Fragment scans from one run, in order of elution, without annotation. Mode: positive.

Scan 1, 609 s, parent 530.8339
#m/z|abundance
90.9713|9
105.0042|5
158.9629|27
226.9527|100
227.9594|13
268.9463|4
292.2964|5
319.3179|6
322.9805|6
387.3800|5
412.9480|5
460.9566|5
464.9854|7
465.0420|4
487.0143|4
515.5300|4
529.0092|6
529.1426|5

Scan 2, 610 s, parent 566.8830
#m/z|abundance
90.9772|18
95.0801|10
123.0692|9
157.1145|9
158.9644|55
226.9536|100
228.9541|8
232.9705|9
263.2348|19
282.2819|12
294.9387|31
295.9395|15
312.3215|11
362.9307|21
430.9234|24
563.3555|10
564.6138|14
565.3043|12

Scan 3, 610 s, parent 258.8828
#m/z|abundance
90.9757|100
122.0207|6
132.9877|5
149.1095|9
173.0006|14
178.1350|8
178.8975|6
190.9743|9
202.1019|6
217.0470|6
218.1526|6
240.1049|7
257.1185|5

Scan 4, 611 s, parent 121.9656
#m/z|abundance
80.9416|4
83.0611|4
121.9660|100

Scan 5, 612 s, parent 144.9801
#m/z|abundance
121.9668|100
123.9672|5
131.9614|10
144.9821|21

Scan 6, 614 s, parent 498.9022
#m/z|abundance
90.9770|26
92.9809|4
158.8987|5
158.9633|29
170.0316|5
184.8929|4
220.9727|5
226.9544|100
227.9596|10
252.8750|6
362.9301|9
362.9998|6
366.9839|6
423.2096|5
430.9175|5
432.9873|9
497.3172|4
497.3611|9

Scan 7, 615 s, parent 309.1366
#m/z|abundance
89.0143|40
90.9737|100
171.0297|68
174.0136|40
194.0949|64
240.1664|43
241.0443|38
265.1103|51
291.1320|40
307.1260|47

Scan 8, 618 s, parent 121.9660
#m/z|abundance
121.9412|7
121.9657|100
122.0612|5
122.0960|46

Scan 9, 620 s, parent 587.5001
#m/z|abundance
90.9774|100
137.1334|20
151.1105|20
151.9940|23
158.9634|72
216.9216|28
226.9636|23
242.9394|26
250.1778|23
293.2079|23
308.2706|25
315.1973|20
347.3390|23
368.9600|23
521.0400|22
567.8478|27
569.0049|34
585.8680|24

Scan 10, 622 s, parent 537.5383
#m/z|abundance
80.9449|5
90.9758|6
165.1624|4
200.9534|5
271.2734|4
281.2935|17
282.2827|100
283.2846|20
297.6770|5
298.3448|7
299.2456|7
299.3015|22
300.2860|11
300.3084|7
331.1730|4
413.8318|9
493.9213|7
537.5420|92

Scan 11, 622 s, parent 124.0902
#m/z|abundance
107.0605|1
124.0873|100

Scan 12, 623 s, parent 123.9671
#m/z|abundance
83.0590|15
121.9650|9
123.9655|100

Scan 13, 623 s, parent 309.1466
#m/z|abundance
90.9754|45
107.9653|31
158.9624|36
172.9773|45
193.0109|35
221.1545|47
237.1216|67
239.0339|47
240.9712|42
266.2818|51
307.1666|100

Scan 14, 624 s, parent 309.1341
#m/z|abundance
90.9753|15
158.9636|6
175.0382|13
180.1120|6
181.0803|6
193.9630|7
222.9743|6
226.9705|8
240.9704|5
242.9269|8
307.1656|17
309.1325|100

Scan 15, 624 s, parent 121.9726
#m/z|abundance
83.0586|100

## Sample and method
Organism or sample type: Homo sapiens
Acquired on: impact
Time: day 24
Method: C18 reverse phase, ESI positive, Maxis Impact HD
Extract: ethanol-water (9:1)
Clinical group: healthy
Material: feces
Dataset: Malawi Legume Study
Keywords: Stool, metabolomics
